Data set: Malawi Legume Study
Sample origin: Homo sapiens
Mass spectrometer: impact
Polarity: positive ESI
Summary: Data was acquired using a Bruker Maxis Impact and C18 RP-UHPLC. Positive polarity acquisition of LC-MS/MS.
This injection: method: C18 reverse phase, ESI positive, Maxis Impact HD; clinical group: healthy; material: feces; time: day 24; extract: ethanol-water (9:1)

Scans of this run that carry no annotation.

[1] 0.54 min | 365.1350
mz	132.0822	156.0782	184.0550	207.0678	242.0915	253.0365	262.0240	271.0075	303.0606	313.8555	332.1131	336.9062	337.2203	346.8241	350.1276	363.1125	365.1350
rel. int.	66	54	40	37	80	63	66	63	66	63	66	80	40	47	54	54	1000

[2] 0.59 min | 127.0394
mz	84.9603	98.9867	99.0440	101.0436	116.9661	120.9826	127.0385
rel. int.	112	33	37	41	35	30	1000

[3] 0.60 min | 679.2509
mz	172.0396	275.3193	283.1245	296.0370	313.8430	337.1028	338.1086	340.9609	352.1196	362.0008	365.1348	366.1411	367.1358	386.9302	389.0506	390.0505	425.2213	439.0995	441.0346	496.9001	497.8221	517.1716	518.6545	530.6513	551.8394	565.1991	578.0435	612.0370	622.0335	642.2489
rel. int.	53	51	69	40	76	588	227	40	56	47	1000	327	107	42	60	38	49	49	60	36	51	69	65	47	49	71	36	45	36	51

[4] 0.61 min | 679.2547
mz	275.9355	297.0286	315.7504	337.1029	338.1075	338.9769	365.1355	366.1382	367.1537	368.1216	398.9358	402.7832	426.8709	433.9119	447.1227	449.0206	451.9144	458.9638	478.8018	481.4931	481.9054	494.1101	495.3164	516.4539	534.0909	592.8815	620.5328	622.0349	660.6180
rel. int.	63	38	36	598	213	36	1000	251	31	48	60	48	36	48	43	61	45	38	40	31	31	40	50	43	48	53	35	33	33

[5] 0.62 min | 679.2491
mz	208.8991	290.8677	300.0909	311.8859	319.8278	337.1021	338.0834	338.1099	346.8678	362.4050	365.1330	365.8555	366.1355	368.8577	405.0393	429.8330	435.7398	437.9577	438.1765	472.9082	475.9895	480.0579	524.4363	524.9138	532.0282	566.8434	578.8950	585.2452	587.1878
rel. int.	31	38	52	33	59	640	50	111	34	36	1000	31	278	31	33	33	61	44	31	36	40	33	54	44	40	42	44	42	57

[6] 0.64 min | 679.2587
mz	125.0350	138.1423	157.0482	171.0899	205.0028	305.1325	336.8904	337.0675	337.1012	338.0134	338.1084	339.0318	340.0788	340.7308	355.9898	365.0774	365.1352	365.1968	366.1403	367.1294	382.2640	388.9387	426.8537	460.9270	465.9031	465.9396	471.8985	476.1711	484.8198	502.6628	503.0203	522.3705	536.3939	548.1082	554.8912	579.9384
rel. int.	34	68	34	52	41	34	38	81	595	40	113	54	45	40	79	38	1000	54	113	40	36	45	54	68	56	50	34	45	40	34	61	61	36	43	36	43

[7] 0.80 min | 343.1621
mz	86.0950	105.0329	150.9880	163.0753	164.0394	164.0643	164.0763	169.0440	201.9806	207.0224	213.0073	219.0252	235.1991	235.8990	249.0644	273.0706	341.1540	341.2618
rel. int.	49	152	71	1000	32	89	101	67	32	57	41	57	75	34	32	61	34	36

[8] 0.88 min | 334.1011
mz	77.0400	105.0326	149.0591	150.0599
rel. int.	48	41	1000	173

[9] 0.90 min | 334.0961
mz	105.0350	149.0597	150.0621
rel. int.	42	1000	196

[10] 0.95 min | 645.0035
mz	149.0567	160.9967	185.0546	211.0261	220.0238	245.0189	274.9352	302.2059	332.1672	333.2734	335.0263	337.1132	339.9825	343.0215	348.8596	352.8471	365.0063	399.0001	410.8426	425.5224	464.4555	467.0359	479.9840	486.1488	491.9864	496.8495	513.1033	519.3561	543.8789	549.0180	551.3573	576.9009	588.0271	602.0265	641.4850	643.3778
rel. int.	313	313	297	438	313	391	484	297	344	297	359	1000	313	313	266	532	266	422	281	406	281	313	532	313	406	313	328	532	344	266	578	281	406	281	281	281

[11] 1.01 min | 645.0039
mz	149.0512	230.1057	284.1104	293.9378	306.9821	327.1953	330.8593	337.1059	340.8826	371.0685	373.0459	391.0416	391.9158	404.9938	416.4718	469.1021	470.9652	490.5365	490.9383	517.8655	517.8981	529.9181	558.8139	563.0980	580.8448	586.2822	624.0989	641.5151	645.0110
rel. int.	240	291	240	291	405	304	266	924	228	278	278	266	418	266	329	329	240	443	329	278	329	240	316	342	202	215	405	291	1000

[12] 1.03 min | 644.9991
mz	149.0580	157.0487	185.9822	225.8604	315.1172	317.1174	332.1472	335.1892	337.1106	338.9792	365.1353	366.8548	397.0349	398.9720	404.9223	406.4415	408.4118	420.0081	447.9758	461.9666	462.9279	469.8073	481.8593	504.4566	510.8941	534.4995	544.9199	550.7194	551.8353	568.7909	599.7568	602.0239	625.0505	627.9164	641.5066	642.5065
rel. int.	1000	360	620	400	320	440	820	320	320	320	420	340	400	380	440	620	720	460	560	340	620	580	460	480	480	420	480	320	440	360	320	440	400	420	500	440

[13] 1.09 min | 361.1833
mz	105.0320	115.0404	149.0561	159.9678	163.0734	164.0782	166.0882	201.1476	217.8648	221.9776	235.0890	251.0216	254.0325	260.0313	272.9042	334.9805	344.1577	347.3199	354.9862
rel. int.	67	64	46	59	1000	172	86	67	51	62	80	48	62	107	59	54	46	83	48

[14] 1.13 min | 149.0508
mz	84.9613	85.0302	102.9728	105.0333	122.0169	126.9983	130.0011	130.0806
rel. int.	55	57	42	1000	79	46	44	72

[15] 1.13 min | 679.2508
mz	163.0771	180.9763	223.0331	244.0911	280.9592	305.8485	322.9544	336.7124	337.0611	337.1010	338.1025	339.1125	359.7701	365.1352	366.1433	390.0970	401.1905	401.3630	402.9802	411.9357	422.9368	487.9973	526.1884	572.9375	617.8026	622.0253	630.7397	643.9940
rel. int.	67	45	32	50	47	39	32	42	70	462	161	44	34	1000	211	39	35	42	40	37	32	40	45	40	30	47	32	37

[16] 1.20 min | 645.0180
mz	164.9207	232.9426	260.9872	266.0511	291.8260	332.9340	337.0995	363.9117	372.9425	376.1265	381.4066	382.9092	396.9775	410.8985	429.9547	433.3487	457.1749	500.1268	500.8604	508.5628	522.2071	523.4835	551.8508	568.0544	596.5015	609.3059	630.1940	643.0212	645.0170
rel. int.	543	407	458	424	424	407	1000	560	288	271	661	339	390	390	356	475	271	322	339	424	305	373	271	373	424	339	339	576	610

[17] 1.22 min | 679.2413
mz	145.0099	178.9323	208.9252	224.9125	335.2329	337.0090	337.0394	337.1009	338.1074	339.1157	365.0711	365.1351	366.0807	366.1403	368.8211	375.8385	396.7999	433.1720	438.9757	453.3320	471.9906	506.8788	543.1069	557.0235	574.0824	575.1967	579.4329	580.8341	622.0305	643.9998
rel. int.	72	65	100	106	109	50	100	860	206	109	90	1000	112	212	75	65	78	59	69	84	100	56	53	65	56	53	81	56	122	59

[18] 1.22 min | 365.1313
mz	101.0582	109.0566	142.0163	181.0149	201.0327	210.8924	218.0372	230.9071	261.0412	277.0122	303.1179	306.9754	308.0449	308.9477	319.1988	336.0014	337.2220	341.9064	346.1818	357.2354	363.4247
rel. int.	439	561	561	878	561	488	659	610	561	488	415	463	488	634	610	488	1000	463	854	586	561

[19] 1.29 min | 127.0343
mz	82.0654	84.9605	89.9384	93.0675	100.9897	102.9698	105.0030	108.0462	114.0262	127.0377
rel. int.	44	364	47	60	75	101	75	42	60	1000

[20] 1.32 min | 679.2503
mz	266.8991	303.9448	337.0286	337.1025	338.0982	339.1160	344.3854	356.9038	365.0581	365.1327	366.1393	367.1389	367.8419	368.1136	374.8966	407.0095	437.0113	439.1264	456.2498	498.9711	548.1554	564.0603	624.6724	649.1048
rel. int.	61	89	45	1000	78	56	78	50	47	966	698	98	56	45	81	67	67	61	64	47	53	47	53	61

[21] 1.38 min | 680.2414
mz	173.1266	271.0894	327.3727	337.1045	337.3575	338.1093	365.0927	365.1371	366.1292	367.1422	370.8377	429.4408	451.9883	461.0122	461.4301	471.4994	475.8954	479.9675	493.0051	503.6018	508.9282	511.9792	521.3568	538.0392	558.3609	625.1061
rel. int.	32	51	68	540	33	60	61	1000	120	37	47	40	32	45	48	38	50	42	38	35	32	38	42	33	45	38

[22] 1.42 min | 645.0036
mz	149.0596	216.8942	234.9745	262.9272	287.0513	303.0276	315.1158	331.0504	334.9522	337.1095	354.9298	358.3502	370.9948	380.8664	394.0276	407.9190	446.4460	458.9816	461.2911	489.3867	518.9634	521.4260	534.9574	541.5007	547.8224	547.9390	548.9052	550.7636	558.9702	565.1994	589.4522	603.0229	619.8712	622.0344	639.9645	645.0061
rel. int.	712	301	370	548	288	315	507	425	411	1000	356	260	274	342	425	370	383	480	329	342	288	356	315	466	274	397	329	315	329	342	356	356	288	288	370	781

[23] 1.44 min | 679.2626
mz	106.0025	135.0003	161.0399	180.0530	274.8757	301.2705	310.8843	313.9892	314.8902	335.8984	337.1027	364.1615	365.0783	365.1347	365.8762	366.1341	368.2979	373.8754	465.8944	468.8009	476.4414	492.8230	501.2402	518.1556	556.4597	598.1456	603.8870	622.0208	622.7582	626.6859	637.3506	662.7886
rel. int.	68	39	35	47	61	66	35	47	74	57	365	43	41	1000	35	289	39	37	35	49	47	37	35	45	47	57	59	55	61	55	88	43

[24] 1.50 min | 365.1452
mz	112.9922	130.9967	195.1246	222.0044	251.0493	256.9091	272.9506	278.8763	296.9573	318.0008	331.6774	337.2005	338.2132	339.2162	356.9618	363.1786	363.2229
rel. int.	575	500	500	500	1000	400	525	425	951	775	475	725	475	800	450	700	475

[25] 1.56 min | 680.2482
mz	165.1244	167.0422	220.0262	243.0816	271.3238	306.3688	337.1024	338.1047	339.2253	365.0832	365.1340	366.1377	393.9676	406.8084	408.0532	412.0966	423.0766	425.3462	491.4998	500.9734	509.9119	522.9794	540.0054	549.1698	575.9702	585.8865	603.0372	641.8985	645.6433	646.7493	646.8994
rel. int.	37	32	39	39	37	35	435	31	31	69	1000	241	42	32	32	35	32	42	42	32	45	31	43	35	37	32	40	50	37	35	37

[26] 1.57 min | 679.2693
mz	83.0258	105.0326	187.1069	276.9347	292.1263	303.1436	329.9602	337.0707	337.1048	338.1024	355.1151	356.9390	362.4033	365.1328	366.1357	367.1452	367.1877	398.7479	454.0263	478.1506	494.4779	496.9904	515.4468	521.1606	524.9543	531.2495	531.6011	543.5469	574.4719	582.3755	597.1618	605.0722	613.1915	622.0582	639.1115	673.3475
rel. int.	68	83	50	63	68	83	86	55	476	106	50	50	43	1000	317	209	43	53	78	73	73	81	78	63	55	83	86	63	63	55	48	73	86	78	45	93

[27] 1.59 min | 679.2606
mz	267.0551	316.9699	337.1042	338.1053	339.0791	339.1109	339.2025	345.0682	345.1712	365.1350	366.1392	367.1436	367.9630	372.8773	384.8735	389.0528	409.0420	415.9006	454.0532	456.9713	493.1089	517.4634	528.9850	530.9385	540.0002	541.9467	543.2145	565.8986	573.8397	591.5579	619.9998	620.0524	626.3322	641.0121
rel. int.	78	43	856	94	39	37	45	127	47	1000	162	33	35	31	37	43	45	43	47	47	33	49	53	35	37	45	33	55	39	51	35	41	84	39

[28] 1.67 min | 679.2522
mz	105.0434	146.0593	160.9879	187.1057	249.9507	292.9615	318.0876	318.9153	321.2192	336.9884	337.1011	338.1070	339.1019	340.2222	364.9972	365.1360	366.1340	367.6609	423.8406	436.4141	442.4201	460.0483	479.8089	485.0768	496.8317	527.0862	540.8907	564.4244	573.1006	576.9622	597.0561	602.0300	620.3080	622.0179	643.6953	654.5483
rel. int.	112	70	52	76	70	65	57	73	73	89	483	339	63	68	76	1000	224	57	78	117	63	104	76	65	52	52	91	73	60	52	60	89	84	141	76	50

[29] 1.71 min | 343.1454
mz	96.1315	105.0326	159.0004	163.0768	164.0788	199.1217	201.0045	207.0635	219.0164	231.9818	233.0428	235.1239	237.0683	239.0052	254.0471	261.0501	264.1200	274.0099	299.0323	299.9813	301.0413	329.2570	341.2300
rel. int.	57	168	41	1000	266	68	59	82	59	36	57	39	75	39	39	64	70	82	57	48	43	64	45

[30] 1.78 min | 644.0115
mz	150.0551	243.9722	284.0307	286.7829	314.9331	330.8566	330.9603	334.0971	336.9358	337.1001	338.1024	363.9980	389.1105	400.9017	403.9099	407.0544	434.0703	443.1173	446.2415	464.0782	476.1026	479.9580	485.1167	500.9456	517.9128	525.2656	551.1586	553.1282	559.0743	579.8960	580.0939	597.0579	602.0245	611.2605	641.3712	644.0120
rel. int.	69	71	64	57	42	74	49	49	64	59	47	88	79	49	96	66	74	52	57	47	66	86	88	44	64	76	47	52	54	54	44	54	118	66	47	1000
